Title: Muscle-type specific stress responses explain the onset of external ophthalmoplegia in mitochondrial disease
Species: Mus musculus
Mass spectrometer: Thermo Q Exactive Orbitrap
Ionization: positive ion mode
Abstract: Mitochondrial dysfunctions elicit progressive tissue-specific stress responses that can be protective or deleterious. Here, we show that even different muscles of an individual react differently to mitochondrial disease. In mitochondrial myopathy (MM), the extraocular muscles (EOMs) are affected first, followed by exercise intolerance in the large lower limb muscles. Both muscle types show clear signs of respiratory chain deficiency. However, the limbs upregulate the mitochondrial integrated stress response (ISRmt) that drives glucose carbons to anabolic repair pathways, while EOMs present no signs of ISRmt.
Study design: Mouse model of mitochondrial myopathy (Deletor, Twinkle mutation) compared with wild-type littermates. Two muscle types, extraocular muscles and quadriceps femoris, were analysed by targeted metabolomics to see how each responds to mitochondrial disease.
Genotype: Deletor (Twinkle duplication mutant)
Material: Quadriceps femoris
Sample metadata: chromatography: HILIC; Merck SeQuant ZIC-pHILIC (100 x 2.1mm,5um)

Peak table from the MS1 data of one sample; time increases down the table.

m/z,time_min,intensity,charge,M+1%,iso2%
632.847,1.41,1.5e5,-,-,-
128.949,1.47,4.3e5,-,-,-
212.936,1.49,1.6e6,-,-,-
224.128,1.49,6.4e5,-,-,-
208.939,1.49,5.5e5,-,-,-
273.167,1.49,3.4e5,1,16,-
222.112,1.49,3.0e5,-,-,-
241.155,1.49,2.8e5,1,18,-
215.125,1.49,2.8e5,-,-,-
331.209,1.49,2.3e5,-,-,-
212.033,1.49,1.5e5,-,-,-
170.950,1.49,1.2e5,-,-,-
128.958,1.51,3.3e5,-,-,-
358.893,1.51,2.8e5,-,-,-
61.040,1.55,8.1e5,-,-,-
59.061,1.55,7.2e5,-,-,-
74.071,1.55,4.6e5,-,-,-
62.983,1.55,1.6e5,-,-,-
104.107,1.55,1.3e5,-,-,-
168.940,1.55,1.2e5,-,-,-
118.086,1.57,2.5e6,-,-,-
82.053,1.57,2.4e6,-,-,-
104.071,1.57,9.9e5,-,-,-
100.076,1.57,7.4e5,-,-,-
88.076,1.57,4.5e5,-,-,-
62.984,1.57,1.3e5,-,-,-
610.866,1.59,1.8e5,-,-,-
570.847,1.59,1.5e5,-,-,-
236.922,1.59,1.3e5,-,-,-
296.918,1.61,2.7e6,1,4,-
340.882,1.61,2.5e6,1,5,2
318.900,1.61,2.2e6,1,4,-
252.928,1.61,1.4e6,-,-,-
380.900,1.61,1.2e6,1,5,-
402.882,1.61,9.5e5,-,-,-
274.936,1.61,7.8e5,-,-,-
380.874,1.61,6.9e5,1,4,-
464.883,1.61,6.0e5,1,6,5
358.918,1.61,4.4e5,-,-,-
548.865,1.61,3.2e5,-,-,-
